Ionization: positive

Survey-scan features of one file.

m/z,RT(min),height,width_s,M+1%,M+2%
236.898,0.79,2.7e2,3,-,-
336.833,0.79,1.3e3,3,-,-
488.778,0.79,5.7e2,2,-,-
420.795,0.79,3.8e2,2,-,-
338.835,0.79,3.8e2,3,-,-
404.820,0.79,3.0e2,2,-,-
656.702,0.79,2.5e2,2,-,-
292.839,0.80,1.1e3,2,-,-
458.758,0.80,1.1e3,2,-,-
526.745,0.80,3.4e2,2,-,-
124.920,0.80,2.5e2,2,-,-
222.982,0.82,5.7e2,2,-,-
381.070,0.82,4.5e2,5,-,-
341.808,0.83,7.5e2,4,-,-
644.658,0.83,7.4e2,4,-,-
543.707,0.83,6.2e2,4,-,-
442.758,0.83,5.6e2,4,-,-
745.610,0.83,4.6e2,3,-,-
646.658,0.83,3.9e2,4,-,-
747.612,0.83,3.3e2,3,-,-
545.706,0.83,3.2e2,4,-,-
846.561,0.83,3.1e2,3,-,-
444.757,0.83,2.5e2,4,-,-
848.563,0.83,2.3e2,4,-,-
147.072,0.84,4.0e2,9,-,-
104.099,0.85,9.2e2,11,-,-
219.021,0.85,3.1e2,6,-,-
148.056,0.85,3.9e2,12,-,-
455.103,0.88,9.3e2,3,-,-
353.073,0.89,4.4e2,3,-,-
543.116,0.91,6.8e2,6,23,-
263.008,0.91,5.1e2,5,-,-
499.944,0.91,3.8e2,3,-,-
513.953,0.92,2.0e3,3,18,31
783.080,0.95,2.3e2,5,38,37
308.080,0.96,9.5e2,6,17,10
277.026,0.96,2.4e2,4,-,-
745.125,0.97,2.5e2,4,31,28
950.993,0.97,2.4e2,6,39,64
396.042,0.98,1.7e3,7,20,26
358.087,0.98,1.5e3,4,19,14
196.039,0.98,1.2e3,6,13,14
475.998,0.98,1.1e3,7,-,-
585.098,0.98,6.4e2,3,27,20
477.995,0.98,3.1e2,7,-,-
935.012,0.98,2.8e2,6,41,72
802.124,0.98,2.8e2,6,-,-
818.101,0.98,2.8e2,6,49,41
913.040,0.98,2.6e2,4,45,53
968.963,0.99,5.5e2,4,34,72
116.067,0.99,4.0e2,9,10,-
836.074,0.99,3.9e2,5,33,62
460.015,0.99,2.4e2,8,29,-
493.963,1.01,3.2e2,8,-,-
231.970,1.16,2.8e2,12,-,-
324.961,1.17,5.1e2,6,12,50
177.036,1.24,2.5e2,6,-,-
141.956,1.27,2.3e2,29,15,-
479.949,1.30,3.9e2,3,16,-
118.083,1.30,2.8e2,3,-,-
348.061,1.31,4.4e2,3,-,-
143.956,1.37,3.7e2,116,-,-
308.074,1.45,2.2e3,9,-,-
309.086,1.45,5.6e2,8,-,-
310.081,1.45,2.9e2,9,18,-
289.973,1.50,2.8e2,11,17,-
440.971,1.51,4.0e2,6,17,50
685.989,1.55,4.2e2,9,25,56
196.040,1.58,8.1e2,7,12,13
931.008,1.58,2.7e2,5,38,66
970.957,1.58,2.4e2,5,40,41
493.962,1.59,1.3e3,8,22,59
358.089,1.59,6.3e2,7,17,14
491.964,1.59,4.5e2,8,28,-
968.964,1.61,3.8e2,6,33,70
411.000,1.61,3.3e2,9,35,21
254.983,1.69,5.0e2,14,13,-
256.970,1.69,4.0e2,13,-,-
213.959,1.71,4.7e2,14,9,49
332.125,1.78,3.8e2,3,20,-
215.974,1.84,2.5e2,6,11,-
132.097,1.91,3.9e2,5,10,-
268.097,1.93,2.9e2,4,18,-
507.980,1.96,2.5e2,3,19,56
112.012,2.15,4.0e2,6,4,-
384.925,2.16,5.3e2,4,9,49
145.952,2.16,2.4e2,37,8,-
141.997,2.16,1.1e3,4,-,-
338.920,2.16,7.5e2,5,10,53
243.927,2.16,5.2e2,6,-,-
245.924,2.16,3.8e2,6,-,-
381.917,2.16,3.2e2,5,-,-
382.925,2.16,2.5e2,4,-,-
146.059,2.28,3.1e2,7,-,-
226.064,2.34,4.2e2,4,14,-
166.079,2.49,7.4e2,4,18,-
120.077,2.49,4.5e2,4,16,-
240.037,2.49,1.4e3,4,-,-
241.045,2.49,3.2e2,3,-,-
384.103,2.59,2.8e2,5,-,-
